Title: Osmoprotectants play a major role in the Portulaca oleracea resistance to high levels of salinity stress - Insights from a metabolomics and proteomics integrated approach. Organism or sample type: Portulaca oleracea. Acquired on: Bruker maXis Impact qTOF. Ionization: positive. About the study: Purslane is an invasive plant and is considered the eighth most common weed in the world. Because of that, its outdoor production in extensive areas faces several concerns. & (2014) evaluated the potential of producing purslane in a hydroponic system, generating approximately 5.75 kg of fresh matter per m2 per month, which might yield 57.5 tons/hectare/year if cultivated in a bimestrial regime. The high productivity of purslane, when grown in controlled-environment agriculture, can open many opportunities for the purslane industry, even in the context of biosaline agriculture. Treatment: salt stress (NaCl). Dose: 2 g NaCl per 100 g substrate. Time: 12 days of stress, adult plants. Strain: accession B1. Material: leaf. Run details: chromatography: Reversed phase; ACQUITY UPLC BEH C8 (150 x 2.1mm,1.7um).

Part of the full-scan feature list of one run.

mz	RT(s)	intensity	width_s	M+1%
142.0	215	1.5e3	7	-
119.1	217	1.5e3	10	-
137.1	219	1.8e3	6	-
149.0	227	2.3e3	88	-
142.0	229	1.6e3	5	-
119.1	238	1.4e3	2	-
142.0	240	1.3e3	2	-
225.1	243	1.6e3	5	-
142.0	253	1.6e3	4	-
142.0	258	1.4e3	4	-
142.0	263	1.6e3	2	-
149.0	265	1.6e3	7	-
225.1	265	1.2e3	6	-
119.1	266	1.8e3	6	-
119.1	269	1.3e3	4	-
149.0	270	1.7e3	15	-
285.3	270	1.1e3	3	-
225.1	271	1.4e3	5	-
222.1	283	1.2e3	3	-
142.0	284	1.4e3	7	-
165.1	286	1.6e3	3	-
102.1	289	1.8e3	2	-
149.0	289	1.6e3	17	-
119.1	289	1.4e3	12	-
664.1	291	2.6e3	3	-
102.1	293	2.1e3	2	-
119.1	294	1.2e3	3	-
102.1	295	2.2e3	2	-
102.1	298	1.8e3	3	-
142.0	299	1.5e3	6	-
102.1	299	1.7e3	7	-
532.2	305	2.6e3	6	-
782.3	308	1.7e3	2	-
119.1	311	1.8e3	20	-
195.1	312	1.8e3	18	-
268.1	318	1.7e3	3	-
102.1	318	1.4e3	1	-
180.1	322	2.0e3	4	-
102.1	323	1.6e3	4	-
704.2	323	1.6e3	2	-
102.1	328	1.5e3	5	-
88.1	331	1.4e3	3	-
119.1	333	1.5e3	18	-
102.1	336	1.5e3	6	-
664.2	341	2.5e3	5	-
149.0	341	2.0e3	56	-
252.2	343	2.0e3	14	-
222.1	343	1.7e3	7	-
287.1	346	2.0e3	4	-
225.1	350	1.7e3	11	-
119.1	353	1.6e3	11	-
222.1	356	1.8e3	15	-
166.1	357	2.6e3	4	-
141.1	358	1.7e3	2	-
225.1	358	1.5e3	6	-
325.1	359	1.8e3	3	-
102.1	360	1.4e3	4	-
102.1	364	1.5e3	4	-
87.0	364	2.1e3	2	-
225.1	365	1.5e3	2	-
149.0	365	2.0e3	43	-
208.1	367	2.1e3	10	-
119.1	368	1.4e3	4	-
102.1	369	1.9e3	6	-
225.1	371	1.7e3	6	-
326.2	371	1.8e3	2	-
87.0	373	1.9e3	6	-
102.1	377	2.1e3	4	-
103.1	379	2.4e3	592	-
87.0	381	1.4e3	2	-
182.1	382	1.7e3	2	-
225.1	383	1.6e3	6	-
87.0	385	2.1e3	7	-
119.1	386	1.6e3	7	-
105.0	386	1.2e3	3	-
369.1	391	1.7e3	1	-
119.1	392	1.4e3	6	-
364.2	392	2.5e3	3	-
371.0	392	1.6e3	3	-
179.1	393	2.5e3	5	-
221.1	393	2.1e3	4	-
332.1	394	2.5e3	3	-
299.1	394	2.1e3	2	-
251.1	394	1.7e3	3	-
187.0	394	1.5e3	3	-
225.1	396	1.8e3	19	-
147.0	396	1.8e3	3	-
119.1	397	1.9e3	10	-
206.0	398	1.8e3	2	-
390.1	399	1.9e3	1	-
373.1	399	1.4e3	3	-
395.1	400	2.0e3	3	-
193.0	402	1.5e3	6	-
183.1	408	1.3e3	1	-
345.1	409	2.0e3	3	-
375.1	410	2.0e3	3	-
225.1	410	1.6e3	17	-
433.1	410	2.6e3	3	-
119.1	412	1.4e3	6	-
360.1	413	1.4e3	1	-
339.2	414	1.3e3	2	-
192.1	417	2.1e3	5	-
159.1	417	1.4e3	2	-
163.0	417	2.1e3	7	-
209.1	417	1.3e3	2	-
87.0	418	1.8e3	7	-
318.2	421	1.8e3	2	-
346.1	421	1.3e3	2	-
323.1	421	2.5e3	3	-
345.1	421	1.3e3	2	-
87.0	422	2.0e3	12	-
105.0	422	1.4e3	5	-
324.1	424	2.1e3	3	-
368.1	424	2.4e3	2	-
241.1	425	1.4e3	2	-
225.1	426	1.8e3	8	-
105.0	429	1.3e3	4	-
815.3	430	1.9e3	2	-
491.2	430	1.2e3	2	-
223.1	431	1.7e3	3	-
195.1	431	2.0e3	5	-
119.1	432	1.6e3	21	-
379.1	435	2.4e3	7	-
374.1	436	2.1e3	4	-
225.1	439	1.3e3	4	-
177.1	441	1.3e3	3	-
374.1	441	1.4e3	4	-
225.1	442	1.8e3	7	-
96.0	442	1.3e3	4	-
105.0	442	1.4e3	6	-
223.1	445	1.7e3	2	-
163.0	447	2.0e3	5	-
355.1	447	1.3e3	2	-
130.2	447	1.2e3	3	-
411.2	449	1.8e3	2	-
406.2	449	1.2e3	1	-
211.1	452	2.0e3	3	-
218.0	453	1.3e3	2	-
721.2	454	2.3e3	2	-
119.1	454	1.8e3	18	-
427.1	455	1.6e3	2	-
427.1	460	1.3e3	2	-
175.1	462	2.3e3	3	-
442.1	465	1.8e3	5	-
409.2	467	2.3e3	3	-
228.1	467	2.5e3	6	-
119.1	472	1.6e3	3	-
225.1	475	2.0e3	8	-
96.0	476	1.5e3	3	-
229.1	476	2.3e3	3	-
375.1	480	1.5e3	2	-
119.1	481	1.6e3	4	-
411.2	484	2.5e3	4	-
406.2	485	1.9e3	3	-
427.1	485	1.6e3	2	-
225.1	485	1.8e3	3	-
225.1	488	1.7e3	14	-
96.5	492	1.2e3	4	-
412.2	496	1.7e3	3	-
119.1	497	1.6e3	9	-
119.1	500	1.5e3	4	-
96.0	500	1.5e3	7	-
105.0	501	1.5e3	7	-
858.2	502	2.0e3	3	-
828.2	502	1.6e3	3	-
389.1	503	2.1e3	3	-
251.1	503	2.0e3	5	-
273.1	503	1.8e3	3	-
142.0	503	1.4e3	2	-
355.2	504	1.8e3	3	-
119.1	504	1.4e3	1	-
119.1	511	1.6e3	9	-
238.0	512	1.7e3	4	-
105.0	512	1.4e3	3	-
1004.3	515	2.6e3	4	-
289.2	517	1.5e3	3	-
223.1	520	1.6e3	2	-
374.1	521	2.2e3	3	-
96.0	522	1.7e3	10	-
105.0	524	1.7e3	3	-
119.1	524	1.6e3	11	-
225.1	525	1.8e3	11	-
96.5	525	1.5e3	2	-
96.0	526	1.4e3	2	-
119.1	528	1.8e3	10	-
167.1	530	1.5e3	3	-
225.1	532	1.8e3	11	-
203.0	536	1.2e3	3	-
354.2	538	1.6e3	3	-
105.0	539	1.1e3	2	-
142.0	539	1.3e3	3	-
342.2	540	1.8e3	3	-
177.1	541	2.1e3	11	-
119.1	541	1.6e3	7	-
97.0	542	1.8e3	10	-
105.0	544	1.3e3	2	-
225.1	545	1.6e3	6	-
269.1	547	1.4e3	4	-
453.2	547	1.4e3	2	-
142.0	548	1.3e3	2	-
274.2	549	2.3e3	4	-
378.2	549	2.1e3	3	-
269.1	552	2.5e3	3	-
96.5	552	1.3e3	4	-
693.3	552	1.9e3	4	-
225.1	553	1.6e3	5	-
142.0	553	1.4e3	6	-
711.3	555	1.6e3	4	-
249.1	558	1.3e3	2	-
393.1	558	1.7e3	4	-
142.0	563	1.4e3	3	-
119.1	563	1.5e3	5	-
366.2	563	1.4e3	2	-
105.0	564	1.2e3	2	-
97.0	565	1.5e3	8	-
225.1	566	1.9e3	20	-
119.1	570	1.7e3	3	-
98.5	570	1.5e3	2	-
142.0	571	1.8e3	6	-
253.1	574	2.3e3	3	-
455.2	574	1.8e3	2	-
119.1	574	1.3e3	1	-
97.0	575	1.8e3	18	-
186.0	576	1.1e3	3	-
225.1	577	1.4e3	1	-
119.1	578	1.6e3	26	-
203.0	578	1.4e3	5	-
96.5	580	1.4e3	3	-
105.0	580	1.3e3	6	-
324.2	582	1.4e3	3	-
693.3	584	1.7e3	2	-
142.0	586	1.6e3	15	-
221.2	590	1.9e3	3	-
419.2	590	1.4e3	2	-
522.3	590	1.4e3	2	-
153.1	591	1.4e3	3	-
383.2	591	1.6e3	5	-
225.1	592	1.8e3	18	-
142.0	596	1.5e3	3	-
694.3	597	1.5e3	3	-
97.0	597	1.7e3	10	-
337.1	598	2.6e3	4	-
98.5	599	1.4e3	14	-
276.2	602	1.8e3	4	-
142.0	606	1.7e3	20	-
119.1	608	1.7e3	5	-
186.0	609	1.3e3	3	-
203.0	611	1.3e3	2	-
96.5	612	1.4e3	3	-
119.1	612	1.4e3	5	-
325.1	617	1.5e3	3	-
105.0	617	1.4e3	4	-
343.1	618	2.3e3	3	-
186.0	619	1.8e3	5	-
119.1	621	1.6e3	4	-
108.5	625	1.4e3	5	-
105.0	626	1.5e3	9	-
149.0	628	1.9e3	23	-
96.5	629	2.0e3	8	-
225.1	629	1.8e3	12	-
108.5	635	1.8e3	19	-
526.2	635	1.8e3	3	-
541.2	635	1.7e3	4	-
218.0	637	1.2e3	5	-
119.1	639	1.8e3	8	-
149.0	641	2.0e3	26	-
99.5	641	1.8e3	4	-
96.5	644	1.7e3	4	-
225.1	645	1.6e3	7	-
203.0	645	1.9e3	31	-
119.1	646	1.8e3	26	-
99.5	647	1.4e3	8	-
225.1	649	1.4e3	7	-
160.0	650	1.4e3	3	-
96.5	650	1.4e3	2	-
88.0	654	1.5e3	5	-
218.0	654	1.3e3	4	-
225.1	658	1.3e3	5	-
88.0	659	1.5e3	13	-
177.0	659	1.5e3	3	-
339.1	660	2.5e3	6	-
577.2	660	1.6e3	3	-
149.0	662	1.4e3	5	-
114.0	665	1.2e3	2	-
225.1	667	1.5e3	6	-
99.5	668	1.8e3	20	-
218.0	669	1.5e3	5	-
103.1	671	1.9e3	83	-
203.2	671	2.0e3	4	-
105.0	671	1.7e3	11	-
114.0	671	1.1e3	3	-
88.0	673	1.4e3	2	-
96.5	673	1.9e3	15	-
149.0	673	1.4e3	4	-
218.0	675	1.4e3	1	-
441.1	676	1.8e3	4	-
284.1	676	2.4e3	6	-
594.3	676	1.8e3	3	-
249.1	677	2.4e3	5	-
99.5	677	2.2e3	7	-
114.0	678	1.7e3	3	-
225.1	678	1.5e3	6	-
119.1	679	1.5e3	3	-
159.0	679	1.4e3	3	-
98.0	681	1.3e3	2	-
218.0	682	1.5e3	3	-
218.0	684	1.3e3	2	-
119.1	689	2.1e3	5	-
105.0	689	1.9e3	6	-
160.0	690	1.5e3	11	-
218.0	692	1.5e3	7	-
218.0	697	1.3e3	3	-
106.0	698	1.1e3	4	-
119.1	702	1.6e3	9	-
98.0	703	1.5e3	10	-
225.1	703	1.6e3	7	-
106.0	708	1.3e3	3	-
114.0	709	1.6e3	26	-
119.1	710	2.0e3	1	-
218.0	711	1.5e3	12	-
225.1	714	1.4e3	8	-
109.5	716	1.4e3	5	-
159.0	716	1.3e3	5	-
119.1	716	1.6e3	9	-
159.0	720	1.7e3	2	-
159.0	725	1.3e3	5	-
109.5	728	1.5e3	7	-
119.1	729	1.8e3	7	-
105.0	729	1.9e3	39	-
218.0	729	1.7e3	20	-
149.0	730	1.4e3	9	-
119.1	732	1.2e3	2	-
132.0	732	1.1e3	2	-
201.0	734	1.1e3	5	-
105.0	734	1.5e3	5	-
103.1	736	1.6e3	26	-
96.5	736	2.2e3	60	-
96.5	738	1.8e3	6	-
159.0	740	1.4e3	4	-
119.1	740	2.1e3	6	-
100.5	742	1.3e3	3	-
105.0	742	2.2e3	19	-
218.0	744	1.8e3	25	-
109.5	744	1.4e3	11	-
236.0	744	1.1e3	2	-
201.0	746	1.5e3	2	-
186.0	748	2.4e3	29	-
149.0	748	2.5e3	12	-
225.1	749	1.5e3	3	-
119.1	750	1.7e3	4	-
203.0	752	2.4e3	117	-
343.3	754	2.4e3	4	-
109.5	754	1.8e3	5	-
240.2	755	2.4e3	3	-
160.0	757	2.0e3	86	-
225.1	758	1.7e3	4	-
159.0	759	1.6e3	7	-
132.0	761	1.5e3	6	-
119.1	761	1.3e3	4	-
89.0	762	1.7e3	2	-
114.0	765	2.2e3	112	-
105.0	768	2.0e3	12	-
149.0	769	1.2e3	2	-
102.1	772	1.5e3	4	-
119.1	773	1.5e3	5	-
96.5	774	2.2e3	84	-
225.1	775	1.3e3	3	-
254.2	775	2.4e3	4	-
132.0	778	1.6e3	5	-
111.0	779	1.4e3	6	-
119.1	779	1.1e3	3	-
144.0	780	1.3e3	4	-
102.1	781	1.5e3	8	-
132.0	782	1.3e3	6	-
225.1	782	1.6e3	9	-
149.0	783	1.5e3	3	-
103.1	784	1.7e3	4	-
133.1	784	1.4e3	3	-
102.1	786	1.6e3	5	-
318.3	788	1.8e3	3	-
218.0	788	1.1e3	2	-
103.1	789	1.3e3	2	-
160.0	790	1.8e3	7	-
132.0	790	1.4e3	3	-
116.0	791	1.4e3	6	-
149.0	791	1.3e3	3	-
226.2	792	1.6e3	4	-
119.1	794	1.4e3	3	-
394.1	795	2.2e3	5	-
482.1	795	1.3e3	3	-
323.1	795	2.4e3	4	-
436.1	795	1.4e3	3	-
225.1	797	1.7e3	11	-
149.0	798	1.6e3	12	-
203.0	798	1.4e3	13	-
100.1	799	2.1e3	3	-
105.0	800	1.9e3	30	-
132.0	800	1.2e3	2	-
160.0	800	1.6e3	13	-
225.1	804	1.4e3	4	-
